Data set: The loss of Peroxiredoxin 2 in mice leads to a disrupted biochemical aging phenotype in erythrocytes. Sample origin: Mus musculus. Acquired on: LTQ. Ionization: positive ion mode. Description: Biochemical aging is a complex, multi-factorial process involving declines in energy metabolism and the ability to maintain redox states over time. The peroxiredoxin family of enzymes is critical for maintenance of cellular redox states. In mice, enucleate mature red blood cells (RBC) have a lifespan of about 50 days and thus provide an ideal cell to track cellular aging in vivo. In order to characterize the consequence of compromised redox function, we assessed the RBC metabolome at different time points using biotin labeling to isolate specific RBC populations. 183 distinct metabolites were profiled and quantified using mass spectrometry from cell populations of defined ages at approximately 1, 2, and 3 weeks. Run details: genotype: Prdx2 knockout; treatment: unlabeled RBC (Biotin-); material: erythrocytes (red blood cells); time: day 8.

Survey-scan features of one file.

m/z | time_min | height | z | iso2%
206.1 | 2.50 | 4.1e4 | - | -
319.2 | 2.50 | 2.6e4 | 1 | -
184.1 | 2.50 | 1.9e4 | - | -
328.1 | 2.51 | 3.3e4 | - | -
329.2 | 2.51 | 1.5e4 | - | -
363.1 | 2.53 | 9.7e3 | - | -
199.0 | 2.53 | 5.4e4 | - | -
278.3 | 2.53 | 1.9e4 | - | -
144.2 | 2.53 | 1.3e4 | - | -
101.2 | 2.53 | 1.3e4 | - | -
127.2 | 2.54 | 2.3e4 | - | -
120.2 | 2.54 | 1.3e4 | - | -
410.6 | 2.54 | 9.8e3 | - | -
225.1 | 2.55 | 1.7e4 | - | -
190.1 | 2.56 | 2.7e4 | - | -
177.0 | 2.56 | 2.0e4 | - | -
236.1 | 2.56 | 8.7e3 | - | -
284.1 | 2.57 | 3.3e4 | - | -
228.1 | 2.57 | 2.9e4 | - | -
295.9 | 2.57 | 1.2e4 | - | -
275.0 | 2.57 | 1.1e4 | - | -
250.2 | 2.57 | 1.0e4 | - | -
274.1 | 2.57 | 9.1e3 | - | -
383.4 | 2.57 | 8.8e3 | - | -
237.1 | 2.57 | 8.4e3 | - | -
198.0 | 2.58 | 5.6e4 | - | -
227.2 | 2.58 | 5.0e4 | - | -
394.4 | 2.58 | 2.4e4 | - | -
219.1 | 2.58 | 2.1e4 | - | -
179.1 | 2.58 | 2.0e4 | - | -
214.0 | 2.58 | 1.9e4 | - | -
235.0 | 2.58 | 1.3e4 | - | -
267.1 | 2.58 | 7.3e3 | - | -
162.1 | 2.59 | 2.8e4 | - | -
160.1 | 2.59 | 2.2e4 | - | -
324.3 | 2.60 | 5.1e4 | - | -
171.1 | 2.60 | 4.0e4 | - | -
192.1 | 2.60 | 3.7e4 | - | -
360.0 | 2.60 | 1.8e4 | 1 | 24
229.1 | 2.60 | 1.8e4 | - | -
221.1 | 2.60 | 1.5e4 | - | -
372.0 | 2.60 | 1.2e4 | - | -
343.2 | 2.60 | 7.7e3 | - | -
309.1 | 2.60 | 7.4e3 | - | -
300.0 | 2.61 | 2.2e4 | - | -
375.0 | 2.61 | 2.0e4 | 1 | -
358.2 | 2.61 | 1.1e4 | - | -
374.1 | 2.61 | 8.8e3 | - | -
336.9 | 2.61 | 8.5e3 | - | -
315.9 | 2.61 | 5.1e4 | - | -
301.9 | 2.61 | 3.5e4 | - | -
285.1 | 2.61 | 1.7e4 | - | -
596.7 | 2.61 | 1.6e4 | 1 | -
353.1 | 2.61 | 1.3e4 | - | -
230.1 | 2.61 | 1.2e4 | - | -
310.6 | 2.61 | 8.6e3 | - | -
307.1 | 2.61 | 8.5e3 | - | -
402.3 | 2.61 | 7.3e3 | - | -
574.4 | 2.62 | 6.1e4 | - | -
622.9 | 2.62 | 6.0e4 | 1 | -
458.2 | 2.62 | 6.0e4 | 1 | 8
244.1 | 2.62 | 4.3e4 | - | -
300.7 | 2.62 | 3.3e4 | - | -
622.1 | 2.62 | 2.7e4 | - | -
406.5 | 2.62 | 2.6e4 | - | -
456.5 | 2.62 | 2.3e4 | - | -
286.1 | 2.62 | 2.2e4 | - | -
318.9 | 2.62 | 2.0e4 | - | -
382.1 | 2.62 | 1.9e4 | - | -
413.0 | 2.62 | 1.9e4 | - | -
573.4 | 2.62 | 1.6e4 | - | -
569.9 | 2.62 | 1.5e4 | - | -
305.9 | 2.62 | 1.5e4 | - | -
595.1 | 2.62 | 1.2e4 | - | -
805.2 | 2.62 | 1.2e4 | - | -
618.8 | 2.62 | 1.2e4 | - | -
290.0 | 2.62 | 1.2e4 | - | -
467.9 | 2.62 | 1.1e4 | 1 | -
435.1 | 2.62 | 1.1e4 | - | -
578.3 | 2.62 | 8.2e3 | - | -
601.0 | 2.62 | 8.2e3 | - | -
331.9 | 2.62 | 7.3e3 | - | -
386.8 | 2.63 | 6.2e4 | 1 | -
591.0 | 2.63 | 4.7e4 | 1 | -
609.0 | 2.63 | 3.1e4 | - | -
615.0 | 2.63 | 3.0e4 | - | -
423.1 | 2.63 | 2.8e4 | - | -
453.7 | 2.63 | 2.8e4 | 1 | -
615.9 | 2.63 | 2.7e4 | - | -
616.9 | 2.63 | 2.5e4 | 1 | -
431.2 | 2.63 | 2.4e4 | - | -
605.0 | 2.63 | 2.3e4 | - | -
382.8 | 2.63 | 2.3e4 | - | -
422.1 | 2.63 | 2.2e4 | - | -
314.9 | 2.63 | 1.6e4 | - | -
302.8 | 2.63 | 1.4e4 | - | -
455.3 | 2.63 | 1.3e4 | - | -
628.1 | 2.63 | 1.1e4 | 1 | -
429.8 | 2.63 | 1.1e4 | - | -
613.1 | 2.63 | 9.7e3 | 1 | -
425.1 | 2.63 | 9.2e3 | - | -
452.4 | 2.63 | 9.1e3 | - | -
776.8 | 2.63 | 7.6e3 | - | -
610.8 | 2.63 | 7.5e3 | - | -
367.2 | 2.64 | 6.5e4 | - | -
245.0 | 2.64 | 5.1e4 | - | -
223.0 | 2.64 | 4.2e4 | - | -
216.1 | 2.64 | 3.1e4 | - | -
453.3 | 2.64 | 3.0e4 | - | -
313.0 | 2.64 | 2.6e4 | - | -
774.6 | 2.64 | 2.1e4 | - | -
433.1 | 2.64 | 1.6e4 | 1 | -
589.9 | 2.64 | 1.4e4 | - | -
326.4 | 2.64 | 9.6e3 | - | -
317.9 | 2.64 | 9.1e3 | - | -
408.2 | 2.64 | 9.1e3 | - | -
641.8 | 2.64 | 8.2e3 | - | -
401.5 | 2.64 | 7.3e3 | - | -
183.1 | 2.64 | 3.1e4 | - | -
287.0 | 2.64 | 1.4e4 | - | -
407.3 | 2.64 | 1.0e4 | - | -
180.1 | 2.65 | 6.6e4 | - | -
317.0 | 2.65 | 9.3e3 | - | -
311.1 | 2.65 | 8.1e3 | - | -
148.2 | 2.66 | 2.2e4 | - | -
192.0 | 2.66 | 1.7e4 | - | -
140.2 | 2.66 | 1.0e4 | - | -
195.1 | 2.66 | 5.2e4 | - | -
273.1 | 2.66 | 1.1e4 | - | -
238.1 | 2.66 | 8.6e3 | - | -
268.1 | 2.67 | 2.9e4 | - | -
161.0 | 2.67 | 1.9e4 | - | -
296.0 | 2.67 | 8.1e3 | - | -
122.2 | 2.67 | 7.6e3 | - | -
191.1 | 2.68 | 1.7e4 | - | -
267.2 | 2.68 | 8.7e3 | - | -
121.1 | 2.69 | 4.2e4 | - | -
357.4 | 2.69 | 3.9e4 | - | -
295.2 | 2.69 | 1.5e4 | - | -
269.1 | 2.69 | 1.1e4 | - | -
257.1 | 2.69 | 9.2e3 | - | -
250.0 | 2.69 | 7.7e3 | - | -
310.0 | 2.69 | 7.5e3 | - | -
181.0 | 2.69 | 5.7e4 | - | -
175.0 | 2.69 | 2.5e4 | - | -
363.1 | 2.69 | 1.8e4 | - | -
341.1 | 2.69 | 9.0e3 | - | -
258.1 | 2.70 | 1.5e4 | - | -
372.1 | 2.71 | 3.0e4 | 1 | -
210.0 | 2.71 | 3.0e4 | - | -
177.0 | 2.71 | 2.1e4 | - | -
155.1 | 2.71 | 2.1e4 | - | -
299.1 | 2.71 | 1.5e4 | - | -
209.2 | 2.72 | 4.2e4 | - | -
219.1 | 2.72 | 1.9e4 | - | -
211.1 | 2.72 | 1.4e4 | - | -
173.0 | 2.72 | 4.4e4 | - | -
156.1 | 2.72 | 3.6e4 | - | -
653.9 | 2.72 | 2.4e4 | - | -
158.2 | 2.72 | 1.8e4 | - | -
224.0 | 2.73 | 3.0e4 | - | -
462.9 | 2.73 | 8.4e3 | - | -
594.6 | 2.73 | 6.3e4 | - | -
298.2 | 2.73 | 3.0e4 | - | -
300.1 | 2.73 | 2.6e4 | - | -
348.2 | 2.73 | 2.5e4 | - | -
332.0 | 2.73 | 2.3e4 | - | -
105.1 | 2.73 | 2.3e4 | - | -
315.3 | 2.73 | 1.6e4 | - | -
369.4 | 2.73 | 1.2e4 | - | -
374.0 | 2.73 | 1.1e4 | - | -
342.1 | 2.73 | 9.4e3 | - | -
222.0 | 2.74 | 5.9e4 | - | -
851.5 | 2.74 | 3.5e4 | - | -
416.0 | 2.74 | 2.9e4 | - | -
305.9 | 2.74 | 2.6e4 | - | -
383.9 | 2.74 | 2.2e4 | - | -
415.2 | 2.74 | 1.9e4 | - | -
352.2 | 2.74 | 1.8e4 | - | -
334.0 | 2.74 | 1.7e4 | - | -
339.4 | 2.74 | 1.4e4 | - | -
387.0 | 2.74 | 1.4e4 | - | -
498.9 | 2.74 | 1.3e4 | - | -
635.9 | 2.74 | 1.1e4 | - | -
405.9 | 2.74 | 1.1e4 | - | -
860.2 | 2.74 | 1.0e4 | - | -
477.4 | 2.74 | 9.1e3 | - | -
593.9 | 2.75 | 4.2e4 | - | -
308.1 | 2.75 | 2.0e4 | - | -
497.9 | 2.75 | 1.9e4 | - | -
367.3 | 2.75 | 1.5e4 | - | -
499.9 | 2.75 | 1.5e4 | - | -
386.2 | 2.75 | 1.4e4 | - | -
850.2 | 2.75 | 1.0e4 | - | -
330.9 | 2.75 | 2.6e4 | - | -
230.1 | 2.75 | 2.1e4 | - | -
231.0 | 2.75 | 1.7e4 | - | -
477.8 | 2.75 | 1.6e4 | - | -
333.1 | 2.75 | 1.6e4 | - | -
349.7 | 2.75 | 1.2e4 | - | -
